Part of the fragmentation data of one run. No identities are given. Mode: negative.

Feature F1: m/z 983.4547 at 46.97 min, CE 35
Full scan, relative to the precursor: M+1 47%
15-100%: m/z 939.388, 607.411, 962.673, 496.064, 859.643, 399.245, 921.730, 877.485, 868.324, 745.341

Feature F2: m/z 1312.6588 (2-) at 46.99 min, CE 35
15-100%: m/z 1291.107, 1248.586, 1226.706, 1291.810, 1249.232
0-15%: m/z 1208.181, 673.297, 1269.695, 1282.161, 983.270

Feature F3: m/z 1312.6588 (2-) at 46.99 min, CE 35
15-100%: m/z 1290.635, 1248.189, 1226.154
0-15%: m/z 1207.675, 1281.708, 1268.810, 673.443, 1291.255, 1168.693, 1908.002

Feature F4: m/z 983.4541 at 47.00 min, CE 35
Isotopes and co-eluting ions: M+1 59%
15-100%: m/z 939.676, 468.294, 938.270, 755.718, 488.229, 636.697, 698.662, 867.475
0-15%: m/z 438.422, 854.337

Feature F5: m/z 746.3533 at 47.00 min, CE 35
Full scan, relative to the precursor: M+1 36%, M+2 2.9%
15-100%: m/z 703.423, 702.414

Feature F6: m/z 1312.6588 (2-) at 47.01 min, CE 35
15-100%: m/z 1291.803, 1291.175, 1248.885, 1227.314, 1226.624
0-15%: m/z 1249.749, 1282.354, 1269.473, 1293.742, 1998.054

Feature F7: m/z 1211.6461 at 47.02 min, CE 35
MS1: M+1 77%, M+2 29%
15-100%: m/z 1097.668, 1194.528, 1098.683, 1097.047, 721.618, 1195.563
0-15%: m/z 722.481, 991.578, 1079.616, 983.543

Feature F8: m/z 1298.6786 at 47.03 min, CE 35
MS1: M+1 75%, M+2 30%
15-100%: m/z 1153.585, 1280.537, 1183.665, 1165.686, 1047.697
0-15%: m/z 721.544, 1268.720, 836.481, 1135.710, 1039.547

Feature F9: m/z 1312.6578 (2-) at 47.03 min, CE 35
15-100%: m/z 1291.410, 1248.649, 1249.300, 1227.299
0-15%: m/z 1226.652, 1292.210, 1282.402, 1208.339, 1269.370

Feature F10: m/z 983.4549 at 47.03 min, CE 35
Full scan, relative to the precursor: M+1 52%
15-100%: m/z 939.574, 496.492, 821.577, 548.401, 721.393, 638.538, 868.190
0-15%: m/z 965.391

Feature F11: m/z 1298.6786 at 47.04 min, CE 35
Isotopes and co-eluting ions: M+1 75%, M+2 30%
15-100%: m/z 1280.526, 1153.608, 1183.571, 1281.610, 1165.609, 1184.630, 1154.631, 1166.589
0-15%: m/z 721.444, 1047.623

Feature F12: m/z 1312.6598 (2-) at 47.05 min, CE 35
15-100%: m/z 1291.166, 1291.814, 1248.864, 1226.896
0-15%: m/z 1282.414, 1208.373, 1269.328, 1249.840, 983.420, 1169.176

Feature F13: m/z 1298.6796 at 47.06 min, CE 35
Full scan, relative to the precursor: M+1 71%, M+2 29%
15-100%: m/z 1153.626, 1280.545, 1165.546, 1183.615, 1047.571, 721.452
0-15%: m/z 836.414, 1268.725, 1039.519, 1069.651

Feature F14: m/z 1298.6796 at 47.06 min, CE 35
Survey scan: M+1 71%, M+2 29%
15-100%: m/z 1280.599, 1153.602, 1183.621, 1281.577, 1154.584, 1165.619, 1184.651, 1166.627
0-15%: m/z 721.414, 836.527

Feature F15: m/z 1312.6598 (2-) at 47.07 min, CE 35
15-100%: m/z 1291.809, 1249.167, 1227.413
0-15%: m/z 1249.929, 1282.857, 1226.800, 1292.732

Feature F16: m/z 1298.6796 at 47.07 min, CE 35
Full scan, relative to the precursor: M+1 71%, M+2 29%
15-100%: m/z 1281.562, 1154.560, 1184.691, 1166.731, 1282.591, 1185.624, 1155.713
0-15%: m/z 1183.987, 1167.723, 1048.650

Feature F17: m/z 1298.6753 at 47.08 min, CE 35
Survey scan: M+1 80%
15-100%: m/z 1280.529, 1153.692, 1165.660, 1183.562
0-15%: m/z 1047.599, 721.469, 1268.678, 1039.641, 836.617, 1135.629

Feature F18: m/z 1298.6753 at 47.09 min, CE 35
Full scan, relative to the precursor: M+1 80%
15-100%: m/z 1280.548, 1153.635, 1183.614, 1281.676, 1165.592, 1154.618, 1184.583, 1166.710
0-15%: m/z 1047.636, 721.495

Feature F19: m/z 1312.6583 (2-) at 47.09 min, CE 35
15-100%: m/z 1291.863, 1227.271, 1249.118
0-15%: m/z 1249.802, 1282.849, 1269.768

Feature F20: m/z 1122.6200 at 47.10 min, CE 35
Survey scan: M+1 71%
15-100%: m/z 993.545, 507.487
0-15%: m/z 1104.563, 654.460, 878.599, 750.385, 1078.737, 825.481, 489.494, 696.386

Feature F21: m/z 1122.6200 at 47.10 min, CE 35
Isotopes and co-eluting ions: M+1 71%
15-100%: m/z 993.613, 994.668, 507.419
0-15%: m/z 1104.603, 508.491, 654.444, 1105.567, 750.323, 878.510, 825.559

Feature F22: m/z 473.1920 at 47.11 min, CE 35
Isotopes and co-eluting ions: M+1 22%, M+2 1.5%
15-100%: m/z 236.085

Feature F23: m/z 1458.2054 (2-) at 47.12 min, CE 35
15-100%: m/z 1312.629
0-15%: m/z 1353.083, 1290.728, 1207.615, 1436.252, 1995.593, 1303.705

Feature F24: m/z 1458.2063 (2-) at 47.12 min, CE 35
15-100%: m/z 1313.034
0-15%: m/z 1353.509, 1291.216, 1436.636, 1983.239, 1208.020

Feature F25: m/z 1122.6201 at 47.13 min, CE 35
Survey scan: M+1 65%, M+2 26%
15-100%: m/z 993.643, 507.424
0-15%: m/z 1104.683, 654.528, 878.536, 750.330, 1078.630, 825.546, 489.465

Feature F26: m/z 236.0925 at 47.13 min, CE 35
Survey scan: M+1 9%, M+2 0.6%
15-100%: m/z 87.933, 147.979, 146.955, 165.130, 88.962, 163.965, 193.053
0-15%: m/z 192.183, 219.106, 175.022

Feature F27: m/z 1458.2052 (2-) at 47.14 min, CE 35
15-100%: m/z 1312.658
0-15%: m/z 1353.034, 1290.648, 1207.613, 1436.126, 1313.288, 1303.631

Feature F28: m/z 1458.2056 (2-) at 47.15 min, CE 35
15-100%: m/z 1312.905
0-15%: m/z 1353.302, 1290.955, 1207.832

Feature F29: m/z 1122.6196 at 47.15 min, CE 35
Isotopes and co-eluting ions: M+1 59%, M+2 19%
15-100%: m/z 993.588, 507.403
0-15%: m/z 1104.561, 750.366, 654.552, 878.511, 825.480, 1078.775

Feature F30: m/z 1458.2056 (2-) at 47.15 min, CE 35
15-100%: m/z 1978.050, 1870.708, 1353.381, 1934.065
0-15%: m/z 1810.576, 1988.067, 1935.703, 1502.320, 1695.249, 1808.387

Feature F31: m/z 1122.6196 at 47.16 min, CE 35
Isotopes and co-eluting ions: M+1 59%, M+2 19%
15-100%: m/z 993.619, 994.614, 507.439
0-15%: m/z 1104.561, 654.473, 508.495, 878.580, 750.299, 1105.596, 825.552

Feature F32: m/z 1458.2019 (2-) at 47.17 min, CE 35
15-100%: m/z 1312.610
0-15%: m/z 1353.077, 1290.588, 1207.631, 1436.155, 1313.277, 1303.681

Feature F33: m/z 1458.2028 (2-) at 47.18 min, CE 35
15-100%: m/z 1312.984
0-15%: m/z 1353.451, 1290.999, 1207.958, 1436.527

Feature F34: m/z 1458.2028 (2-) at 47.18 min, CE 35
15-100%: m/z 1974.197, 1281.857, 1991.347, 1999.454, 454.002, 1439.812, 1918.602, 1954.998, 1957.149, 1995.921

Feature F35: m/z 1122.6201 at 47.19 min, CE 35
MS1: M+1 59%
15-100%: m/z 993.604, 994.600, 507.419
0-15%: m/z 1104.595, 508.400, 654.449, 750.329, 1105.659, 825.507, 878.544

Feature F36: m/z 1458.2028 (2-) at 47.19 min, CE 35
15-100%: m/z 1313.415
0-15%: m/z 1353.865, 1291.417

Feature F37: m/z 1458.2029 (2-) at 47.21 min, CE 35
15-100%: m/z 1227.925, 1312.797, 1901.813, 1991.930, 1440.493, 997.655, 1956.189, 1988.164, 1076.541, 1915.741

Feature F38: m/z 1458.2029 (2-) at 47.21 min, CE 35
15-100%: m/z 1313.316
0-15%: m/z 1353.789, 1312.689, 1291.243, 1208.028

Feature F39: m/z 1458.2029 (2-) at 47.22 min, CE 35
15-100%: m/z 1313.987
0-15%: m/z 1354.710, 1291.927, 1354.066, 1437.661, 1209.100

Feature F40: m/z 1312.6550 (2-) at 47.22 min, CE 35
15-100%: m/z 1291.625, 1227.233, 1292.294, 1249.100
0-15%: m/z 1249.791, 1282.630, 1208.490, 983.920, 1269.844, 1169.514

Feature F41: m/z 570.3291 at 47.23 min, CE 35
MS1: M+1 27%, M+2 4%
15-100%: m/z 439.287, 374.275
0-15%: m/z 552.361, 212.153, 226.143, 395.378, 243.165, 216.130, 195.062, 551.396

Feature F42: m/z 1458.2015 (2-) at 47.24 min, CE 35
15-100%: m/z 1313.388
0-15%: m/z 1353.867, 1291.338, 1208.407

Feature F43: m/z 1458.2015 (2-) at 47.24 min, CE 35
15-100%: m/z 1313.991, 1354.342
0-15%: m/z 1292.101, 1313.042, 1208.861

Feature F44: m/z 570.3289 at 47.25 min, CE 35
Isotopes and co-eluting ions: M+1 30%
15-100%: m/z 439.350, 374.338
0-15%: m/z 552.396, 212.262, 226.160, 395.344, 243.139, 216.198, 195.042

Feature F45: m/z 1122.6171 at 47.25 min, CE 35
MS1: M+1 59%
15-100%: m/z 994.654, 995.598, 507.414, 508.374, 993.846, 1105.545
0-15%: m/z 1079.635, 751.336, 879.598, 655.505

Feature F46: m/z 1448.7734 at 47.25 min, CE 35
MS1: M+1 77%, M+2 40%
15-100%: m/z 1404.817, 1275.647
0-15%: m/z 1386.679, 1430.650, 1431.661, 1387.758, 789.482

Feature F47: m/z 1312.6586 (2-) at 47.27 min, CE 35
15-100%: m/z 1290.922, 1226.383, 1248.413
0-15%: m/z 1207.860, 1281.908, 983.195

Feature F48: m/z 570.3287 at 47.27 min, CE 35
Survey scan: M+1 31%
15-100%: m/z 439.288, 374.272
0-15%: m/z 552.404, 212.180, 395.342, 226.192, 243.142, 195.069, 216.213, 551.391

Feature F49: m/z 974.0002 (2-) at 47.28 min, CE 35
15-100%: m/z 956.736, 950.406, 959.330, 941.430, 943.295, 896.260, 867.205, 944.351, 766.009, 638.572

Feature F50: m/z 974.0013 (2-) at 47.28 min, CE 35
15-100%: m/z 956.469, 950.079, 959.071, 957.089, 950.737, 943.211, 801.141, 941.699, 896.201, 953.015

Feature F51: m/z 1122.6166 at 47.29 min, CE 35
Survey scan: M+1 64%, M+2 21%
15-100%: m/z 994.659, 995.609, 508.431, 507.411, 993.847, 1105.539
0-15%: m/z 879.532, 655.518, 1079.651, 751.401

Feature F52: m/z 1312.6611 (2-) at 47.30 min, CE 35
15-100%: m/z 1290.836, 1226.364
0-15%: m/z 1248.109, 1248.726, 1281.899, 983.294, 1207.552, 1208.212

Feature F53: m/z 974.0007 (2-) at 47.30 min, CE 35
15-100%: m/z 956.771, 950.389, 941.622, 959.790, 959.055, 766.320, 943.855, 896.197, 801.203, 953.124

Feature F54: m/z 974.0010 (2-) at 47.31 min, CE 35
15-100%: m/z 950.253, 956.506, 959.210, 943.207, 941.758, 766.150, 944.224, 638.451, 953.055, 957.138

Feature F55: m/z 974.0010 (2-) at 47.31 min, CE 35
15-100%: m/z 956.747, 950.289, 959.321, 766.254, 953.336, 943.316, 951.287, 896.709, 942.233, 801.187

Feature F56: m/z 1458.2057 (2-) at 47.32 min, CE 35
15-100%: m/z 1313.772
0-15%: m/z 1353.970, 1291.876, 1354.602, 1208.370, 1437.390

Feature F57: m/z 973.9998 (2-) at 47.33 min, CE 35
15-100%: m/z 956.734, 959.354, 950.340, 766.279, 953.297, 943.427, 896.206, 801.140, 941.459, 638.442

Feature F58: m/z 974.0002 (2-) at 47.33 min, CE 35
15-100%: m/z 956.490, 950.314, 766.254, 959.027, 953.261, 957.223, 896.171, 801.199, 638.469, 943.209

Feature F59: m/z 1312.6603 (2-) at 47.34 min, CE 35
15-100%: m/z 1290.884, 1226.390, 1248.750, 1248.119
0-15%: m/z 1281.899, 983.170, 1168.851

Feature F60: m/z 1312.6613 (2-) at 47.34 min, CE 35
15-100%: m/z 1291.044, 1226.544, 1248.635, 1291.719
0-15%: m/z 1282.344, 1207.964, 1227.182, 1249.279, 983.207, 1269.371

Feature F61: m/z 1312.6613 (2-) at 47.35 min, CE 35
15-100%: m/z 1290.675, 1248.128, 1226.135
0-15%: m/z 1281.773, 1207.610, 1268.820, 983.076

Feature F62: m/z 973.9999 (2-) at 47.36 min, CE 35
15-100%: m/z 957.274, 950.367, 959.283, 956.462, 766.196, 951.218, 943.446, 896.294, 953.326, 942.324

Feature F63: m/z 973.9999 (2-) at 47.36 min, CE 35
15-100%: m/z 950.827, 959.738, 957.006, 957.740, 943.723, 953.722, 942.193, 896.681, 944.768, 801.467

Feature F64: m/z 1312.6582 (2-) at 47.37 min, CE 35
15-100%: m/z 1291.071, 1226.609, 1248.953, 1291.701
0-15%: m/z 1248.283, 1282.170, 1208.118, 983.311, 1227.339, 1269.157

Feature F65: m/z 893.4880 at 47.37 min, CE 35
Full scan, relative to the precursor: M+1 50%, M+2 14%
15-100%: m/z 495.406, 592.421, 875.519
0-15%: m/z 438.484, 397.276, 341.320, 300.177, 626.489, 739.561, 477.404

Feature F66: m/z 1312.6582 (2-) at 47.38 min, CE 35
15-100%: m/z 1290.660, 1248.146, 1226.134
0-15%: m/z 1207.712, 1281.664, 1268.675

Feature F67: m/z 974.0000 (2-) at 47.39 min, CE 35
15-100%: m/z 956.748, 950.339, 959.289, 766.325, 953.317, 896.280, 943.332, 801.302, 951.150, 957.647

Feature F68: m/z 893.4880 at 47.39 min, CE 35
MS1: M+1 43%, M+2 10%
15-100%: m/z 495.353, 875.497, 592.477
0-15%: m/z 438.375, 397.214, 300.259, 323.348, 739.549, 477.529, 626.417

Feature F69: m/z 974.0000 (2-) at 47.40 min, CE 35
15-100%: m/z 957.020, 959.770, 950.608, 951.377, 957.758, 941.896, 943.753, 766.459, 953.546, 896.492

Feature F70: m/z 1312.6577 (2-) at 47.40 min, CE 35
15-100%: m/z 1290.632, 1226.156, 1248.133
0-15%: m/z 1207.631, 1281.767

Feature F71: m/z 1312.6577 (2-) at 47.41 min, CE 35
15-100%: m/z 1291.085, 1226.941, 1248.914, 1291.698
0-15%: m/z 1226.292, 1282.118, 1248.160, 1269.188, 1168.999, 1207.999

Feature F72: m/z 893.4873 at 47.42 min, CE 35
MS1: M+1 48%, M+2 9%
15-100%: m/z 495.458, 875.520, 592.383
0-15%: m/z 438.411, 397.270, 341.346, 300.228, 626.416, 739.501, 323.390

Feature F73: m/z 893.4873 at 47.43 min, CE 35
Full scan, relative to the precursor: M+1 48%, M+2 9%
15-100%: m/z 495.432, 496.448, 875.554, 592.410
0-15%: m/z 876.544, 438.409, 397.208, 341.341, 300.221, 593.487

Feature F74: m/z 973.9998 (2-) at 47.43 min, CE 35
15-100%: m/z 957.206, 950.809, 959.767, 941.896, 943.803, 953.728, 766.471, 801.613, 896.526, 944.804

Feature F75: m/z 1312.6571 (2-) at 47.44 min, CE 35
15-100%: m/z 1291.191, 1291.834, 1248.859, 1226.817
0-15%: m/z 1282.402, 1208.349, 983.914, 1999.785, 1249.718, 1227.715

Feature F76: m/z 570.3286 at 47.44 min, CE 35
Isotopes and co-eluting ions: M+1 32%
15-100%: m/z 439.325, 374.308, 440.323
0-15%: m/z 375.357, 552.356, 212.215, 243.107, 226.109, 395.277, 216.178

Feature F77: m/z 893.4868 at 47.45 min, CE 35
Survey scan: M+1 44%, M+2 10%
15-100%: m/z 495.395, 496.404, 875.543, 592.378
0-15%: m/z 876.560, 438.374, 397.207, 341.310, 593.450, 300.174

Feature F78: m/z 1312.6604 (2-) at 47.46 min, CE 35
15-100%: m/z 1291.428, 1248.900, 1226.921
0-15%: m/z 1292.211, 1282.451, 1208.288, 1249.707, 1269.855

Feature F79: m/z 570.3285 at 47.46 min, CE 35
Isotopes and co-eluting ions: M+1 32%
15-100%: m/z 439.308, 374.277, 440.414, 375.406
0-15%: m/z 552.472, 243.097, 212.126, 395.364, 195.106, 226.147

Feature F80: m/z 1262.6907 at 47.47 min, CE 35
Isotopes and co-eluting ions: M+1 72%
15-100%: m/z 918.537, 790.645, 1245.703, 1220.699
0-15%: m/z 773.553, 1244.736, 936.709, 693.441, 876.634, 998.543

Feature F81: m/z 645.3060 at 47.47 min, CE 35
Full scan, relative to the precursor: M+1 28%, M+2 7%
15-100%: m/z 601.431, 413.314
0-15%: m/z 397.253, 627.328, 441.246

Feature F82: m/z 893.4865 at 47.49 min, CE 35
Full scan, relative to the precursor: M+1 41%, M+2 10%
15-100%: m/z 495.423, 496.433, 592.382, 875.570, 876.609
0-15%: m/z 438.404, 397.267, 341.325, 300.185, 593.390

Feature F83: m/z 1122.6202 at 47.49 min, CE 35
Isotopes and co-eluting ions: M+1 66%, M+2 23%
15-100%: m/z 993.708, 507.469, 1104.554
0-15%: m/z 1078.553, 654.519, 878.556, 895.858, 1060.966, 825.726, 750.241

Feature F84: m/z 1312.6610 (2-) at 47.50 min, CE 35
15-100%: m/z 1291.199, 1291.820, 1248.867, 1226.626, 1227.324
0-15%: m/z 1282.417, 1208.307, 1269.451, 1167.885, 1145.655

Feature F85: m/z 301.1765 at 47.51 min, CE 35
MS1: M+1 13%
15-100%: m/z 115.944, 184.053, 130.009, 166.114, 257.255
0-15%: m/z 185.134, 229.173, 170.034

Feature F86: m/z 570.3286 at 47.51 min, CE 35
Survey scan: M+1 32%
15-100%: m/z 439.300, 374.283, 440.385, 375.318
0-15%: m/z 212.228, 552.411, 226.086, 395.346, 243.270, 216.130

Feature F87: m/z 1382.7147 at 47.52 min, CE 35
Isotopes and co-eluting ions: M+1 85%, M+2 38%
15-100%: m/z 1364.656, 559.376
0-15%: m/z 1236.541, 918.586, 674.493, 1320.719, 656.489

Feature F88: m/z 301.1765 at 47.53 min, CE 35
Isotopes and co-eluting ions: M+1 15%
15-100%: m/z 116.032, 183.984, 130.059, 166.052, 257.250
0-15%: m/z 185.142, 229.217, 169.969, 239.214

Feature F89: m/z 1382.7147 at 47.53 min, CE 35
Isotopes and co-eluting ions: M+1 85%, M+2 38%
15-100%: m/z 1364.660, 1365.639, 559.369
0-15%: m/z 1236.563, 918.576, 674.376, 1237.550, 1320.724, 656.420, 560.327

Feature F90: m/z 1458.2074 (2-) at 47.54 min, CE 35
15-100%: m/z 1312.646
0-15%: m/z 1207.734, 1353.228, 1436.083, 1290.684, 1303.711, 1427.248

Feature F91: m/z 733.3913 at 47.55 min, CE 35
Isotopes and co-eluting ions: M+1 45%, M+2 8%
15-100%: m/z 600.406, 618.349
0-15%: m/z 392.423, 391.423, 358.265, 574.439

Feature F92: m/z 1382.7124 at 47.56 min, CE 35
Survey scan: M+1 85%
15-100%: m/z 1364.615, 559.391
0-15%: m/z 918.561, 1236.588, 674.500, 1320.656, 989.588, 900.519

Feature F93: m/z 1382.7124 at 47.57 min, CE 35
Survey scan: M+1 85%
15-100%: m/z 1364.640, 1365.660, 559.373
0-15%: m/z 918.551, 674.465, 1236.672, 1237.710, 560.460, 1320.700, 656.462

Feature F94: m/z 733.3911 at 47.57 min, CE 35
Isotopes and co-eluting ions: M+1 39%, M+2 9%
15-100%: m/z 600.385, 618.460
0-15%: m/z 392.313, 358.222

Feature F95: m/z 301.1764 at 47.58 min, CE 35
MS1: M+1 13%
15-100%: m/z 116.004, 184.043, 130.048, 257.216, 166.079
0-15%: m/z 185.240, 170.058, 229.213

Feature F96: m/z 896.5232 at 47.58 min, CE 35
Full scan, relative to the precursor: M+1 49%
15-100%: m/z 507.383, 599.453, 489.335, 878.410
0-15%: m/z 496.482, 654.496, 497.446, 750.312, 877.533, 852.736

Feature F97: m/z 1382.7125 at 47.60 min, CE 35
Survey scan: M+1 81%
15-100%: m/z 1364.590, 559.435
0-15%: m/z 1236.550, 918.602, 674.398, 1320.754, 900.557

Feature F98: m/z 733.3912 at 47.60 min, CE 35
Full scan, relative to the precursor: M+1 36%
15-100%: m/z 600.403, 618.442
0-15%: m/z 392.343, 574.426, 358.292, 391.383

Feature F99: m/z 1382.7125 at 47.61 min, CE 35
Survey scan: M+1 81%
15-100%: m/z 1364.616, 1365.658, 559.396
0-15%: m/z 918.506, 1236.831, 674.434, 1237.623, 919.605, 560.427, 1320.660

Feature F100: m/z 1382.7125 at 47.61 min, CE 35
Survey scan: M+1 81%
15-100%: m/z 1365.650, 1366.662
0-15%: m/z 559.419, 560.400, 919.506, 1237.677, 674.463, 1321.750, 918.459, 1238.566

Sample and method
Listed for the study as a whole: food metagenome, blank sample
Acquired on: LTQ-FT (Thermo Fisher Scientific)
Run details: food: Cheese (Parmesan); organism: food metagenome
Data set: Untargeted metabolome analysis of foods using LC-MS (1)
